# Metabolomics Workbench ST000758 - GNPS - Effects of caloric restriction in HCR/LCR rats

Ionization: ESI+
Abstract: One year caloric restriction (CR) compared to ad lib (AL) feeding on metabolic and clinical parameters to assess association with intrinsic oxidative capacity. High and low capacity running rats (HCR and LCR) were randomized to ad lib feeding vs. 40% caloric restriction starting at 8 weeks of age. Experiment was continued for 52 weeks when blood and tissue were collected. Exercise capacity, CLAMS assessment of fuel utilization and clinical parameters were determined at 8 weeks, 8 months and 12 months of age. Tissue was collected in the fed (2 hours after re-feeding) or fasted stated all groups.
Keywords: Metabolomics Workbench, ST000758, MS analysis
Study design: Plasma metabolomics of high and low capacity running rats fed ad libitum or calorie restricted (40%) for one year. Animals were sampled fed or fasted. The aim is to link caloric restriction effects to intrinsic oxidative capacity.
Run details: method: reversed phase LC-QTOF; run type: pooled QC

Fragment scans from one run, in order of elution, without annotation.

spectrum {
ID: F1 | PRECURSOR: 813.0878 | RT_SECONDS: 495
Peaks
184.0740;100
264.2711;23
493.3861;19
614.6176;14
632.6277;34
650.6415;26
794.6766;43
794.7057;13
795.5984;13
813.0932;32
}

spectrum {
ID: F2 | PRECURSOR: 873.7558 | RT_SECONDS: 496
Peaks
184.0731;16
815.6996;100
}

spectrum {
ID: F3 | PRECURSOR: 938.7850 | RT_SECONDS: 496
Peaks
149.0233;16
167.0332;5
167.0702;5
279.1602;7
391.2845;100
419.3511;24
475.4167;36
531.4727;6
548.5035;55
938.7902;21
}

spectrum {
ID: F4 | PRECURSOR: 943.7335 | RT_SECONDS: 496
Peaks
413.2667;36
553.4574;14
576.5016;4
578.5181;4
602.5272;6
890.7258;4
908.7150;7
908.7549;4
926.7275;8
943.7415;100
}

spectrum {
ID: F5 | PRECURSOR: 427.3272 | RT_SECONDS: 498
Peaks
86.0955;2
96.0811;1
162.9444;8
185.1187;3
222.0202;2
240.0343;3
264.2710;16
295.2191;3
418.3215;31
427.3283;100
}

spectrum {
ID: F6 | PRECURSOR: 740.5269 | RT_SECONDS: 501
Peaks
369.3513;45
370.3548;17
371.3572;9
467.3727;40
551.5015;18
579.5288;6
704.5613;7
705.5759;8
723.5914;7
740.5374;100
}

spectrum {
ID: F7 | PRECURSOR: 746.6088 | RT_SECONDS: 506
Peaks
257.2274;3
343.2282;4
369.3517;72
370.3551;4
686.5585;3
711.5611;7
711.5831;4
729.5653;4
729.5953;4
746.6015;100
}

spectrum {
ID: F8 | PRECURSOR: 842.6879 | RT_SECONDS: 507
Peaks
184.0732;62
185.0767;6
543.4049;38
545.4215;33
569.4285;8
575.5051;17
601.5242;27
807.6531;9
824.6989;6
825.6600;100
}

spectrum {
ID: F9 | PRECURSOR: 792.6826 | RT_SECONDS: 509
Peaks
88.1130;11
369.3527;1
493.3882;36
519.4032;8
577.5195;2
603.5334;13
775.6347;3
790.1359;2
792.6789;100
}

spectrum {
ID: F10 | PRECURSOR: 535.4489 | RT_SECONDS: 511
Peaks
252.2650;11
264.2680;68
265.2717;100
282.2793;18
283.2847;12
294.2798;11
369.3535;9
517.5190;96
518.3989;11
535.4495;69
}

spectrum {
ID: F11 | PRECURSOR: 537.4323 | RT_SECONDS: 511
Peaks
147.1214;4
151.0722;6
233.2250;6
259.2388;4
273.2605;5
282.2789;3
287.2652;6
369.3499;100
519.5449;7
537.4380;11
}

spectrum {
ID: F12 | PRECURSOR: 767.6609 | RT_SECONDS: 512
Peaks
369.3513;5
398.3828;4
467.3686;10
468.3730;11
493.3833;12
494.3875;20
577.5212;7
578.5176;14
606.5504;6
767.6519;100
}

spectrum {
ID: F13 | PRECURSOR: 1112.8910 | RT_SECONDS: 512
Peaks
301.2146;7
319.2265;14
369.3511;100
391.2852;5
415.2110;9
432.2366;6
669.5634;7
687.5667;35
722.6061;79
1095.7139;28
}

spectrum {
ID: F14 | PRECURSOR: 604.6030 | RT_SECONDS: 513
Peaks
252.2720;2
264.2680;47
282.2760;8
369.3553;5
574.5910;4
586.5916;8
604.5978;100
}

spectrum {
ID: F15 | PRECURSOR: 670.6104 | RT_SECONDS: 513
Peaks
147.1197;1
301.2237;1
320.2569;4
369.3509;10
370.3548;9
381.3180;1
440.4034;2
606.6218;11
652.5969;4
670.6061;100
}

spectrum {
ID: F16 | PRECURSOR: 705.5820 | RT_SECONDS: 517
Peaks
147.1167;3
161.1321;3
243.2135;2
301.2168;4
319.2254;5
337.2363;25
369.3510;88
370.3549;7
688.5729;3
705.5732;100
}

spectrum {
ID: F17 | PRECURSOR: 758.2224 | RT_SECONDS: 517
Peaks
184.0730;2
221.0845;3
281.0520;13
299.0637;3
341.0176;7
355.0703;6
415.0359;5
429.0874;9
503.1066;13
758.2207;100
}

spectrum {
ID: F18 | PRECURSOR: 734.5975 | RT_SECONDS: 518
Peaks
135.1158;4
184.0730;5
299.2071;3
317.2115;7
349.2010;4
369.3514;100
381.3475;13
383.3668;18
699.5738;12
717.5453;10
}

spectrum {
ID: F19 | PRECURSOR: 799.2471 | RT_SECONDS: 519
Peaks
59.0620;7
149.0237;10
167.0348;3
233.2267;3
279.1537;7
370.3621;4
391.2841;31
392.2895;16
781.6802;3
799.2497;100
}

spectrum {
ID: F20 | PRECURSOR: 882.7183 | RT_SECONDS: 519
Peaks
521.4556;12
545.4592;7
547.4700;46
571.4713;17
585.4486;16
587.4707;9
611.4630;10
619.4742;8
847.6817;100
865.6893;81
}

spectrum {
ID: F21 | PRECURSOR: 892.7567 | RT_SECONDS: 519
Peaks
369.3491;17
563.5037;53
575.4666;38
595.4343;17
601.4833;17
601.5204;30
615.4981;47
733.6006;47
857.7236;100
875.6892;77
}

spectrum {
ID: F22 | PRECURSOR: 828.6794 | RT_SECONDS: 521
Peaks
184.0727;8
369.3515;4
529.3910;6
555.4001;12
577.5204;23
666.6772;2
768.6242;2
810.6819;2
811.6418;30
828.6819;100
}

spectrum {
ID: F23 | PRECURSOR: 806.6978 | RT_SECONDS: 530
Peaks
102.1273;22
184.0728;2
369.3554;3
479.3766;2
505.3903;6
507.4054;5
533.4099;3
746.5222;2
789.6591;7
806.6947;100
}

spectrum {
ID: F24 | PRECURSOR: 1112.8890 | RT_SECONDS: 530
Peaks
301.2178;4
319.2285;4
337.2411;5
369.3513;100
415.2097;9
432.2400;6
687.5693;10
705.4973;4
705.5882;10
722.6046;67
}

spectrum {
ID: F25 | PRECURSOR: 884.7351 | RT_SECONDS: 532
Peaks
547.4713;15
549.4854;27
573.4864;13
575.5043;8
587.4658;16
593.4528;7
613.4816;11
849.6972;66
867.7039;44
884.7267;100
}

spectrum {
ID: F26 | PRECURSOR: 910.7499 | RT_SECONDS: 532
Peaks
547.4705;3
573.4861;24
575.5019;44
595.4708;6
601.5179;4
619.4738;6
621.4877;3
875.7128;89
893.7147;8
910.7430;100
}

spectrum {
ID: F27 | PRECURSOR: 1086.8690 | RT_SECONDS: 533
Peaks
293.2107;15
311.2213;19
369.3513;100
391.2846;5
679.5638;31
696.5919;56
1086.8651;45
}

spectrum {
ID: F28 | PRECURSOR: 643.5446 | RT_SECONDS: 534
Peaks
275.2073;4
341.3081;17
342.3086;21
367.3423;3
369.3499;20
608.5716;100
626.5708;5
626.5988;3
643.5371;13
}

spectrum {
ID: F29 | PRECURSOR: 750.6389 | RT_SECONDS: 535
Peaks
301.2200;5
319.2285;6
369.3501;14
370.3523;4
383.3658;3
397.3830;100
633.6370;5
697.5888;4
715.6037;12
750.6347;60
}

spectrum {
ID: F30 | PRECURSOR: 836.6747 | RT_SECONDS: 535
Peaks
243.2089;4
261.2195;11
369.3506;20
523.4712;28
545.4548;28
549.4881;6
573.4926;25
577.5239;4
777.5776;4
801.6949;100
}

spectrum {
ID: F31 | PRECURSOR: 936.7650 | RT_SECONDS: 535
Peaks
573.4890;13
575.5018;20
599.5017;20
601.5149;12
621.4891;5
645.4894;7
883.7190;3
901.7262;100
919.7303;3
936.7560;96
}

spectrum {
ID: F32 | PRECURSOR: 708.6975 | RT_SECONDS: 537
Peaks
59.0631;10
367.3341;2
368.3390;3
369.3475;3
409.3391;2
411.3459;2
575.5038;2
603.5357;2
632.6295;2
708.6961;100
}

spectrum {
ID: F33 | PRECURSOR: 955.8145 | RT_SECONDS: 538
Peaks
577.5159;62
578.5196;100
601.5154;20
602.5162;42
604.5387;22
638.4821;30
664.5024;24
902.7321;32
920.7421;97
938.7552;28
}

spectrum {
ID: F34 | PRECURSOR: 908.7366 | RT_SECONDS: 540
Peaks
573.4903;10
575.5004;43
577.5241;8
578.5215;13
579.5270;11
589.4814;14
611.4654;12
635.4640;22
873.7443;21
891.7020;100
}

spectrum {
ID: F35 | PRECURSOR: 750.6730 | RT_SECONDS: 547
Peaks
88.1132;27
147.1169;2
161.1320;2
369.3519;46
397.3831;59
697.5983;2
709.3811;17
715.6042;4
733.6059;2
750.6697;100
}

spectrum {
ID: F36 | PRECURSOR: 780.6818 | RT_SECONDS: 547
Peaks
88.1128;1
102.1289;16
369.3481;3
493.3615;1
659.5405;1
721.4736;1
745.6231;5
763.6439;1
778.2136;1
780.6818;100
}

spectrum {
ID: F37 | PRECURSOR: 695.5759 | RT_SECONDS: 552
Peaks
147.1168;2
161.1330;2
175.1474;1
243.2107;1
309.2395;4
327.2428;8
367.3358;1
369.3506;42
580.5366;12
695.5799;100
}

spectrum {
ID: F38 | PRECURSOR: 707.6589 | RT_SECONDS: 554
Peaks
147.1170;4
161.1328;5
243.2104;3
303.2324;8
304.2354;6
367.3363;5
368.3397;6
369.3512;90
370.3547;100
672.5763;21
}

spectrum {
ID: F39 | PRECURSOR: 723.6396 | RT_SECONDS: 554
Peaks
59.0626;11
369.3517;19
370.3554;23
371.3550;3
423.3554;2
449.3633;2
578.5129;3
688.5806;2
706.5791;2
723.6340;100
}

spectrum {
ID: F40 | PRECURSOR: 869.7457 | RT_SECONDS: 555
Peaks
179.1437;3
231.2105;3
277.2163;26
575.5013;75
587.4609;11
589.4819;57
613.4819;100
615.4971;9
711.5723;5
809.5211;3
}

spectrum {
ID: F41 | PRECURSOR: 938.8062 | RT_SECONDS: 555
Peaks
285.2203;3
575.5017;10
577.5172;29
601.5175;31
603.5318;15
621.4835;11
623.5023;8
647.5006;6
903.7404;100
921.7448;7
}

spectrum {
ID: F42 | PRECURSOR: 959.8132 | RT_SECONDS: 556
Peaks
577.5137;6
578.5191;6
606.5540;8
642.5215;4
660.5312;4
854.7258;4
906.7620;5
924.7639;12
942.7294;4
959.8073;100
}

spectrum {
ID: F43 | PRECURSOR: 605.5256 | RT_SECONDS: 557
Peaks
147.1139;3
161.1319;6
237.1878;5
303.2260;3
303.2426;2
369.3525;38
397.3057;3
467.3965;2
569.4301;12
605.5304;100
}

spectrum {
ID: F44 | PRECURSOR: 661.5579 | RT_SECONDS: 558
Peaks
147.1151;3
161.1308;3
177.1258;4
257.2257;3
264.2691;5
293.2082;16
369.3504;100
383.3669;4
643.6456;18
661.5610;53
}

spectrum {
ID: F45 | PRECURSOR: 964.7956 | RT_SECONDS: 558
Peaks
575.5020;6
601.5126;8
603.5328;38
627.5298;10
629.5492;4
647.5027;6
649.5185;4
929.7574;85
947.7658;8
964.7874;100
}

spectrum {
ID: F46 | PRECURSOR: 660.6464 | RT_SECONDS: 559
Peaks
131.0866;2
252.2677;5
264.2702;32
282.2792;10
292.2973;3
360.3635;4
361.3556;12
362.3550;7
630.6552;5
642.6368;100
}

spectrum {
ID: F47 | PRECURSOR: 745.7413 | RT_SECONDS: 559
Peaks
59.0632;5
88.1140;94
369.3485;3
383.3672;8
384.3721;15
680.6277;2
687.5691;3
710.5845;6
745.7414;100
}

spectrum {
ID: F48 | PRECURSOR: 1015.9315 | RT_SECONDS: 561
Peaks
350.3420;14
369.3522;100
613.4686;6
647.5728;12
653.5518;11
654.5566;13
895.7374;38
980.7748;47
998.8551;6
1012.6333;7
}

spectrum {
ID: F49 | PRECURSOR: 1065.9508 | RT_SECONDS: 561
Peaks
149.0239;12
261.1481;3
279.1611;6
360.3510;4
391.2838;100
401.1933;9
408.3143;4
640.6262;69
658.6400;5
675.6666;27
}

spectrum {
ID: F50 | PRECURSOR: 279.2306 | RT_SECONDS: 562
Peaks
98.9761;100
149.0232;37
158.9961;57
159.0327;37
177.0066;15
177.0437;10
201.0461;26
219.0540;21
219.0899;9
279.2324;19
}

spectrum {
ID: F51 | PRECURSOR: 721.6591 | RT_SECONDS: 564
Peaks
59.0628;4
161.1323;3
303.2305;5
304.2347;4
381.3514;4
382.3568;5
383.3681;77
384.3709;100
580.5340;3
686.5941;40
}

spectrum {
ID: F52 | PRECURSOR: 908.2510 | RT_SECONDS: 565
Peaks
341.0126;2
342.0192;2
355.0709;5
356.0758;3
357.0682;3
429.0906;7
430.0893;5
431.0884;7
872.7642;4
908.2574;100
}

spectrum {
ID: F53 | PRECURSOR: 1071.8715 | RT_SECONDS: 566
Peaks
277.2158;8
295.2256;44
296.2299;14
369.3515;53
370.3535;37
663.5679;62
664.5725;100
680.5934;8
681.6003;14
1071.8768;45
}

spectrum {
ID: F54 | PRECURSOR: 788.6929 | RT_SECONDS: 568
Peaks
102.1286;21
184.0737;4
489.3889;2
491.4088;4
515.4117;2
575.5013;2
599.4951;1
601.5142;2
771.6550;2
788.6868;100
}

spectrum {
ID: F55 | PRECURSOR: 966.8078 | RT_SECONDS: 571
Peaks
577.5164;7
603.5321;16
604.5366;6
605.5437;7
629.5469;14
649.5153;11
651.5325;5
931.7722;85
949.7729;6
966.8067;100
}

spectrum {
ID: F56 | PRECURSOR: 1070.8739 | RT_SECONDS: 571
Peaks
277.2170;7
295.2269;39
369.3522;59
663.5693;100
680.5939;13
1070.8689;27
}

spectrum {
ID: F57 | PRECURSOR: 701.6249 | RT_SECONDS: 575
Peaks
161.1301;7
175.1490;7
303.2285;9
319.2248;34
333.2054;69
369.3536;72
383.3663;100
397.3815;19
398.3861;43
399.3927;23
}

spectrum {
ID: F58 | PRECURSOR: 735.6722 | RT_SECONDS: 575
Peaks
161.1313;4
303.2323;5
304.2361;3
370.3566;4
395.3647;5
396.3703;8
397.3824;73
398.3861;100
623.4984;5
700.6082;63
}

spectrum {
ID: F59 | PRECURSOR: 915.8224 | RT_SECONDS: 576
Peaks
602.5203;14
603.5328;8
604.5351;18
614.4818;19
615.4956;19
616.4993;37
617.5136;10
618.5118;22
880.7439;15
898.7531;100
}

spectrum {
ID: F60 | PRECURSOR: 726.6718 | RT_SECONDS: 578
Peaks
88.1132;55
369.3546;65
370.3590;31
399.3818;37
453.3959;96
481.4246;87
495.4451;40
509.4570;67
523.4751;34
691.6482;100
}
